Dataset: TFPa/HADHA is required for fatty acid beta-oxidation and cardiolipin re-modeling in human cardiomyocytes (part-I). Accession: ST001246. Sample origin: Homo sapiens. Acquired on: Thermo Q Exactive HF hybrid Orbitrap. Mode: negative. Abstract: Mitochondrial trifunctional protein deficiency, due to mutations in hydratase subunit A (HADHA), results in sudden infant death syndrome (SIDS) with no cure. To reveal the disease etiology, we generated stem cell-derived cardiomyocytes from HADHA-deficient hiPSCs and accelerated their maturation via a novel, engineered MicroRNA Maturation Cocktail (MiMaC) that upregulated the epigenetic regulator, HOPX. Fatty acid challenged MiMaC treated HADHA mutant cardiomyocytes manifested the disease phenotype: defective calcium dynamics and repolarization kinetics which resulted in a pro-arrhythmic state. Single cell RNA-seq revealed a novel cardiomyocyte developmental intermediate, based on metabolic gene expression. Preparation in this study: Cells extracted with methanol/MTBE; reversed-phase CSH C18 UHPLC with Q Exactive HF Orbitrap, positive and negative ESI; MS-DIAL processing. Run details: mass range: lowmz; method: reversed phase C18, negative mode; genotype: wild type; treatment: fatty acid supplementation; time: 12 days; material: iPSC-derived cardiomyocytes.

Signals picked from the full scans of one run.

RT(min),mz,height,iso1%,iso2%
12.71,238.969,1.4e5,-,-
12.71,464.959,1.2e5,-,-
12.72,316.104,4.5e5,-,-
12.72,387.062,1.2e5,-,-
12.73,298.130,2.5e5,-,-
12.73,100.928,1.6e5,-,-
12.73,396.972,1.3e5,-,-
12.74,123.901,3.5e5,-,-
12.74,359.154,1.8e5,-,-
12.74,125.899,1.6e5,-,-
12.74,208.353,1.3e5,-,-
12.75,116.933,8.5e5,-,-
12.75,411.024,1.7e5,-,-
12.75,394.263,1.5e5,-,-
12.75,212.131,7.1e5,-,-
12.75,393.295,1.4e5,-,-
12.75,331.267,1.2e5,-,-
12.76,212.925,2.3e5,-,-
12.76,211.227,2.1e5,-,-
12.76,282.948,1.8e5,-,-
12.76,200.945,1.6e5,-,-
12.76,431.193,1.3e5,-,-
12.76,212.100,1.2e5,-,-
12.77,122.035,1.7e5,-,-
12.77,200.858,4.0e5,-,-
12.77,198.897,2.7e5,-,-
12.78,135.894,1.2e5,-,-
12.80,434.949,1.6e5,-,-
12.80,329.021,1.3e5,-,-
12.80,215.896,1.3e5,-,-
12.80,212.132,7.5e5,-,-
12.80,212.015,5.5e5,-,-
12.83,450.980,1.3e5,-,-
12.83,120.056,3.6e5,-,-
12.83,116.933,2.8e5,-,-
12.83,200.892,2.0e5,-,-
12.85,122.035,1.6e5,-,-
12.89,212.016,6.9e5,-,-
12.91,212.021,5.7e5,-,-
12.93,118.040,4.8e5,-,-
12.93,212.049,1.3e5,-,-
12.94,119.946,3.8e5,-,-
12.96,118.040,4.5e5,-,-
